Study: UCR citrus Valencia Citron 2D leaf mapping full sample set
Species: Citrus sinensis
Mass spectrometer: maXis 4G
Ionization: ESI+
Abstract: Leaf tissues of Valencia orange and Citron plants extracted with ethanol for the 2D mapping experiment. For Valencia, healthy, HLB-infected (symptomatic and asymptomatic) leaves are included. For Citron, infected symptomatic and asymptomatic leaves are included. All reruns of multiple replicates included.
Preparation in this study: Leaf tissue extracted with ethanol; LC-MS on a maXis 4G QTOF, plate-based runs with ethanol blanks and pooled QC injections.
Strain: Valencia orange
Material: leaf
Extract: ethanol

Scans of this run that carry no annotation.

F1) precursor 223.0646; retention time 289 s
120.958:4  141.961:4  144.000:4  147.023:4  158.042:6  179.132:7  182.968:5  183.036:7  186.020:5  191.000:4  192.982:4  194.021:5  200.037:4  201.016:4  207.034:34  209.012:11  210.015:4  223.064:100

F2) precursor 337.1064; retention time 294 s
136.008:10  140.995:13  171.025:8  220.028:10  222.053:13  233.005:8  238.885:7  270.911:8  289.087:14  291.049:7  292.955:7  293.982:10  296.894:10  301.098:7  324.854:8  325.981:8  329.060:9  337.102:100

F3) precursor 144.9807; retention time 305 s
84.960:25  97.990:7  121.967:100  122.015:8  123.967:14  131.961:8  140.949:5  144.980:88

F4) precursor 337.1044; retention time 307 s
209.894:58  221.896:58  243.179:51  246.869:51  247.067:42  263.071:62  272.015:44  276.878:44  278.881:42  279.897:47  283.312:47  290.895:44  295.039:51  298.881:80  307.888:64  312.050:56  313.071:100  315.033:62

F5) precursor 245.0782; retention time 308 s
125.986:12  149.024:13  158.027:12  163.151:11  163.974:15  171.035:9  174.998:11  176.022:15  177.015:12  192.954:14  192.996:10  195.915:15  203.987:15  226.973:12  227.042:10  232.980:13  238.992:10  245.080:100

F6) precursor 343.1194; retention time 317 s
145.070:4  163.077:3  213.949:3  223.093:3  230.947:2  240.230:2  270.191:3  285.075:5  285.104:3  291.027:3  299.088:7  310.078:3  313.074:12  314.076:6  315.082:2  315.945:3  327.088:3  343.121:100

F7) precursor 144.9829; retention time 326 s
84.962:23  98.997:9  102.969:8  121.966:100  126.005:14  127.104:12  131.963:19  133.957:5  144.981:53

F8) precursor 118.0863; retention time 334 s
87.005:14  98.973:10  118.088:100

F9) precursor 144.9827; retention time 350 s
84.962:22  121.966:100  123.963:9  125.988:19  131.956:11  133.958:5  134.013:9  144.984:83

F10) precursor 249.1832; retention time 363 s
118.970:14  119.992:9  159.028:11  185.928:8  187.004:8  193.087:10  197.033:13  200.887:7  201.988:8  211.994:8  212.146:11  220.943:14  224.915:9  240.919:8  243.232:13  244.932:8  246.850:12  249.182:100

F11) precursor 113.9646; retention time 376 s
90.948:9  92.000:5  100.007:8  101.032:7  102.011:8  108.961:7  113.964:100

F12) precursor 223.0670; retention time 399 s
125.042:63  133.969:54  141.920:56  159.011:66  159.973:61  163.967:66  171.976:100  174.980:59  180.995:59  182.977:61  184.949:54  186.030:61  187.005:68  198.993:59  199.085:56  200.969:56  204.018:56  212.149:78

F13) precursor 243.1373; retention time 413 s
105.033:16  114.971:9  159.938:12  161.930:9  165.074:12  169.025:9  176.041:11  177.949:10  185.139:11  186.043:11  186.958:8  189.970:10  193.096:10  207.896:9  220.948:8  221.000:12  227.046:8  243.136:100

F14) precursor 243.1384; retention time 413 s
127.056:11  143.922:8  157.923:8  158.014:10  159.929:15  165.085:9  167.115:13  176.030:10  176.982:12  198.097:11  200.026:8  200.945:9  207.023:11  212.145:19  223.966:10  238.890:12  240.121:10  243.136:100

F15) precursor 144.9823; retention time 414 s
84.957:7  103.956:15  105.938:6  121.968:100  123.966:17  124.109:6  131.960:28  136.920:9  144.983:69

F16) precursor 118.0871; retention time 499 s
94.001:13  107.942:7  118.088:100

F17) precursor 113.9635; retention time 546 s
81.993:39  90.936:14  91.000:100  91.998:57  100.007:48  101.006:16  103.014:16  104.008:23  113.961:26

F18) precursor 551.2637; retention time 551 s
141.971:9  237.136:7  238.157:6  406.944:6  435.223:13  447.226:7  449.201:12  449.264:12  461.259:8  463.235:6  479.187:6  480.230:6  495.267:10  507.261:8  533.249:9  536.230:6  549.238:7  551.266:100

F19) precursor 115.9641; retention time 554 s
74.938:35  91.998:74  92.997:79  93.068:32  101.005:35  104.008:100  109.942:48  115.962:87

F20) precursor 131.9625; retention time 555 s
89.904:5  106.945:7  109.942:5  114.965:10  121.966:100

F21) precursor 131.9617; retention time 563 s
86.095:10  104.030:13  105.947:5  109.941:14  121.964:100  127.953:10  131.962:23

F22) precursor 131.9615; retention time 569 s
101.017:8  121.965:100  125.953:6  131.961:9

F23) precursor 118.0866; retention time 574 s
106.006:11  108.936:8  118.088:100

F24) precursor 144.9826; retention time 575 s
121.966:100  123.964:7  131.962:37  133.961:3  144.983:67

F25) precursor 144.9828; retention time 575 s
121.967:100  123.964:9  131.963:30  144.983:58

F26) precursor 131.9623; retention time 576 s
98.951:5  107.944:10  109.940:12  113.966:6  121.930:6  121.966:100  122.966:10  123.966:5  131.961:32

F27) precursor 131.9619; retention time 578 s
88.003:6  107.939:5  119.935:4  121.966:100  122.975:5  123.962:5  131.962:21

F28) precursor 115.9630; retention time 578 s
74.940:9  83.993:14  91.999:100  92.999:5  101.010:11  102.005:10  115.962:17

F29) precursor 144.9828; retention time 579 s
121.967:100  123.965:8  131.962:25  144.983:66

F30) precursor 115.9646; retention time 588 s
83.995:27  92.002:86  92.999:100  93.943:29  100.997:25  102.004:80  102.940:21  103.012:27  103.957:24  104.005:53  105.004:27  115.966:78

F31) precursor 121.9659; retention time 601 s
103.946:7  121.964:100

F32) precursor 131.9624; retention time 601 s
80.938:7  91.928:5  103.945:7  121.966:100  123.970:7  131.960:25

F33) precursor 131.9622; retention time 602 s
86.061:5  105.942:4  107.941:4  121.966:100  123.966:5  131.962:6

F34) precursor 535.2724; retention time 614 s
189.919:4  261.149:4  313.241:6  376.162:6  405.207:5  418.226:5  419.222:5  420.232:5  422.237:4  433.201:6  433.243:5  435.253:5  447.210:6  448.225:15  461.225:6  506.236:6  508.275:4  535.272:100

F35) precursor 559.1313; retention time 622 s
176.999:3  285.948:3  287.031:3  313.073:3  351.683:4  373.101:4  380.926:3  383.919:3  397.236:3  429.102:3  446.908:3  496.743:3  524.202:3  524.818:4  547.401:3  551.693:3  556.136:3  559.132:100

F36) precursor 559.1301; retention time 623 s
171.016:3  185.980:3  223.065:4  223.883:3  224.070:2  270.134:3  282.051:3  299.080:5  300.057:3  355.082:4  363.118:3  365.850:3  372.109:3  373.099:3  392.978:2  433.893:3  476.042:4  559.131:100

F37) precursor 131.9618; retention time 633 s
80.933:8  121.939:7  121.965:100  131.961:28

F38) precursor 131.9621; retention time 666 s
78.998:5  89.904:4  121.967:100  123.965:4  131.961:23

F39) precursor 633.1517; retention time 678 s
145.904:3  226.053:4  338.084:2  355.048:4  371.103:8  373.110:4  401.281:3  431.090:2  445.109:3  447.133:2  461.914:2  484.856:2  553.237:2  574.708:3  596.401:2  597.383:2  614.453:3  633.151:100

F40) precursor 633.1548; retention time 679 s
125.034:3  225.062:2  247.921:2  253.911:3  299.169:2  324.859:2  354.943:4  370.802:2  372.105:7  373.098:4  446.119:3  516.431:2  526.650:2  532.665:3  604.329:4  631.320:3  631.412:3  633.156:100

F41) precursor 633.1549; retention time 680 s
97.066:3  111.049:5  191.914:2  293.930:2  298.082:3  372.098:3  386.845:3  391.985:2  427.864:2  431.082:2  431.901:2  496.064:2  586.444:3  586.706:3  588.058:4  604.165:3  633.150:100

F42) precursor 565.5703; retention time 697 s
123.117:9  158.022:9  175.021:9  211.086:8  215.872:7  282.279:45  283.295:13  284.274:13  299.305:14  309.324:32  310.311:100  311.318:10  312.313:7  327.359:7  400.869:9  430.879:9  516.003:7  565.571:87

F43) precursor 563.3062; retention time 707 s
281.299:4  282.280:33  283.274:6  309.313:4  310.312:19  311.315:5  327.332:9  393.016:3  419.227:3  433.205:4  434.248:7  435.252:6  447.224:5  448.245:4  501.864:4  560.398:4  560.892:4  563.302:100

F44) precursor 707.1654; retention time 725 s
149.041:4  212.011:5  287.015:6  299.103:5  300.061:4  301.048:4  351.975:4  356.072:6  374.106:5  386.694:5  422.978:5  465.104:6  486.789:6  527.290:6  615.313:5  703.524:5  704.509:5  707.171:100

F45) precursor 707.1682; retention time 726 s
109.069:2  167.047:2  175.133:2  223.047:2  268.987:3  299.076:5  301.056:3  345.149:3  357.067:3  372.108:4  373.101:3  405.333:2  429.087:3  433.468:3  563.780:3  692.015:2  705.457:4  707.168:100

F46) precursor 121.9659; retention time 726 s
114.974:3  116.987:2  119.016:3  121.966:100

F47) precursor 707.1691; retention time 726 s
168.041:7  168.984:11  223.051:7  234.170:9  283.040:6  297.002:8  355.042:5  364.940:8  371.101:7  373.100:10  374.108:5  415.717:6  435.820:8  500.806:5  532.474:5  659.893:6  685.419:5  707.162:100

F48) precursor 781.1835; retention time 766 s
223.065:4  225.040:2  285.010:3  294.205:2  342.157:2  355.078:3  356.068:2  371.096:3  372.109:3  373.098:4  429.089:2  431.090:2  447.118:4  504.107:2  698.956:2  777.545:2  779.468:2  781.187:100

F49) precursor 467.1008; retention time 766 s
174.989:7  188.074:6  216.000:5  217.002:3  225.027:6  250.110:4  282.827:4  323.157:6  381.038:5  422.050:4  465.186:5  467.104:100

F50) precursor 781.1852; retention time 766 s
104.047:2  182.937:2  223.059:5  225.045:2  285.007:3  299.051:3  301.057:2  355.087:2  371.100:7  372.107:4  373.094:3  445.126:2  446.110:5  507.073:2  525.907:2  779.485:3  779.619:2  781.189:100

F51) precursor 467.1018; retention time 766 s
152.077:5  178.879:8  193.001:7  223.093:7  287.110:10  305.183:8  345.188:7  351.188:10  381.827:5  421.286:5  447.107:5  467.098:100

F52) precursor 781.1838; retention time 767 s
205.121:5  212.054:5  223.125:6  282.051:4  283.045:6  299.068:7  300.067:10  302.930:4  355.054:7  371.102:11  446.118:7  454.968:4  632.216:5  716.837:5  717.400:5  779.486:11  779.579:4  781.189:100

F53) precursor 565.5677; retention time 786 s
151.007:5  165.163:5  184.884:5  276.061:6  281.298:23  282.204:8  282.279:73  283.281:32  284.281:5  299.308:15  309.323:25  310.311:100  311.314:35  327.325:8  329.159:6  337.100:8  491.235:5  565.572:84

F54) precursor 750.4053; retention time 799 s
104.042:3  219.094:9  299.019:3  315.058:4  331.144:4  333.058:3  471.148:6  487.190:5  654.329:4  655.307:3  693.344:12  694.350:8  696.343:3  709.378:100  710.382:53  711.163:3  711.382:59  712.379:24

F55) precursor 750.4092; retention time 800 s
191.143:6  219.096:8  237.039:5  269.094:7  331.146:10  387.207:12  487.184:9  488.189:5  505.186:7  653.320:11  693.352:27  694.345:8  695.335:7  709.381:100  710.379:61  711.381:44  712.383:33  713.403:6

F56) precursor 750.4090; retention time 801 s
219.098:2  331.146:3  333.072:3  388.211:2  693.355:10  694.365:4  695.350:3  709.381:100  710.384:42  711.379:43  712.382:21

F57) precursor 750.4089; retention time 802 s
219.091:2  331.143:4  693.348:10  694.357:3  695.348:4  696.336:2  709.382:100  710.384:39  711.381:42  712.385:13  713.383:3

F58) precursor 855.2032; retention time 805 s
223.064:6  224.064:6  268.977:7  278.981:6  281.048:13  299.047:8  341.014:10  355.072:15  356.079:12  357.066:11  371.104:20  372.102:14  373.098:23  374.101:15  430.100:8  445.120:8  446.120:10  855.206:100

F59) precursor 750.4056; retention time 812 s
208.015:4  262.043:4  299.023:4  387.215:4  489.164:4  505.192:4  597.267:4  653.314:3  693.345:9  694.353:7  695.354:3  709.381:100  709.678:3  710.381:18  711.377:34  712.381:11  712.821:4  731.084:3

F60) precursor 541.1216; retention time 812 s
168.054:7  173.989:5  207.100:6  221.089:6  239.096:7  241.101:9  256.822:6  289.751:5  299.058:12  326.980:7  327.969:8  357.068:7  401.263:6  418.018:6  505.106:10  507.116:7  521.123:11  541.120:100
